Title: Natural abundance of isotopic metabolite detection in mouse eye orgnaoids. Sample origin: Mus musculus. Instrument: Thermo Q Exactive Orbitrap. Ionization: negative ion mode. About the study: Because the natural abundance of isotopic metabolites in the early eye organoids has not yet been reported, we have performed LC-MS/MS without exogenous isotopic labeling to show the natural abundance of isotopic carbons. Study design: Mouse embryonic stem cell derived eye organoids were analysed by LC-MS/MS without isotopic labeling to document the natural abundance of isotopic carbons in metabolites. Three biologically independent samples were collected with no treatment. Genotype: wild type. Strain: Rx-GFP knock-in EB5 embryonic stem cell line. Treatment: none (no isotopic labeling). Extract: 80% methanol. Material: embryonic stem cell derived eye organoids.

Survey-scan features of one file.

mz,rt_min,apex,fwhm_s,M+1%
89.0362,20.02,1.2e5,8,-
108.9018,20.02,6.8e4,8,-
328.9590,20.02,6.6e4,29,-
256.9609,20.02,6.3e4,38,-
94.9256,20.02,4.9e4,21,-
330.9559,20.02,4.5e4,20,-
146.9830,20.02,4.4e4,13,-
278.0003,20.02,4.2e4,25,-
105.1514,20.02,3.4e4,18,-
91.0314,20.05,8.6e5,43,-
103.0407,20.05,6.7e5,159,-
257.0153,20.05,6.7e4,13,-
201.0361,20.05,4.7e4,11,-
310.9021,20.05,4.0e4,51,-
174.9621,20.05,3.8e4,57,-
232.9788,20.08,2.5e5,59,-
89.0152,20.08,2.2e5,16,-
116.0628,20.08,1.9e5,34,-
130.0823,20.08,1.8e5,28,-
99.0475,20.08,7.9e4,158,-
197.9938,20.08,6.8e4,56,-
223.0499,20.08,5.9e4,28,-
125.9001,20.08,5.8e4,13,-
168.0864,20.08,3.9e4,29,-
115.0035,20.08,3.6e4,26,-
211.9311,20.08,3.5e4,29,-
116.0446,20.08,3.5e4,34,-
116.0379,20.11,6.6e4,46,-
117.0686,20.11,5.9e4,57,-
114.0600,20.11,5.0e4,11,-
101.0612,20.11,4.3e4,38,-
210.9315,20.13,2.6e5,67,-
89.0344,20.13,1.7e5,23,-
89.0699,20.13,4.5e4,38,-
89.0019,20.19,6.5e5,25,-
89.0436,20.19,3.9e5,23,-
132.0760,20.19,5.2e4,10,-
134.9435,20.19,3.6e4,25,-
114.0600,20.22,4.1e4,13,-
92.0383,20.24,1.5e5,20,-
191.0199,20.24,7.3e4,8,-
201.0359,20.24,5.4e4,20,-
144.0760,20.24,4.2e4,59,-
89.0473,20.27,6.6e5,11,-
92.0585,20.27,9.6e4,167,-
88.8212,20.27,3.6e4,10,-
130.0510,20.30,1.9e5,13,-
91.9417,20.30,4.5e4,43,-
89.0344,20.35,3.4e5,7,-
89.0157,20.35,2.4e5,8,-
92.0320,20.35,1.7e5,62,-
130.1038,20.35,4.1e4,13,-
61.9882,20.41,7.4e5,15,-
105.0667,20.41,7.2e4,41,-
89.2014,20.41,4.0e4,52,-
177.1251,20.41,3.7e4,23,-
100.0413,20.43,4.2e4,23,-
166.0509,20.43,3.6e4,21,-
119.0816,20.43,3.4e4,18,-
135.0504,20.49,8.8e4,33,-
105.1513,20.49,4.6e4,34,-
89.0157,20.52,2.2e5,13,-
89.0027,20.57,3.0e5,15,-
132.8678,20.57,3.9e4,36,-
89.0471,20.60,6.3e5,15,-
92.0253,20.60,4.0e4,24,-
88.9358,20.62,3.2e5,36,-
116.0628,20.62,1.5e5,33,-
105.0423,20.62,9.9e4,16,-
60.0191,20.65,4.8e4,16,-
91.9415,20.65,4.5e4,18,-
89.0345,20.71,1.9e5,18,-
100.0413,20.73,3.6e4,11,-
187.0417,20.79,5.3e4,24,-
121.0327,20.79,3.4e4,77,-
221.0122,20.84,3.8e4,33,-
130.0686,20.87,7.4e4,51,-
172.0800,20.87,3.9e4,13,-
89.0480,20.95,4.8e5,8,-
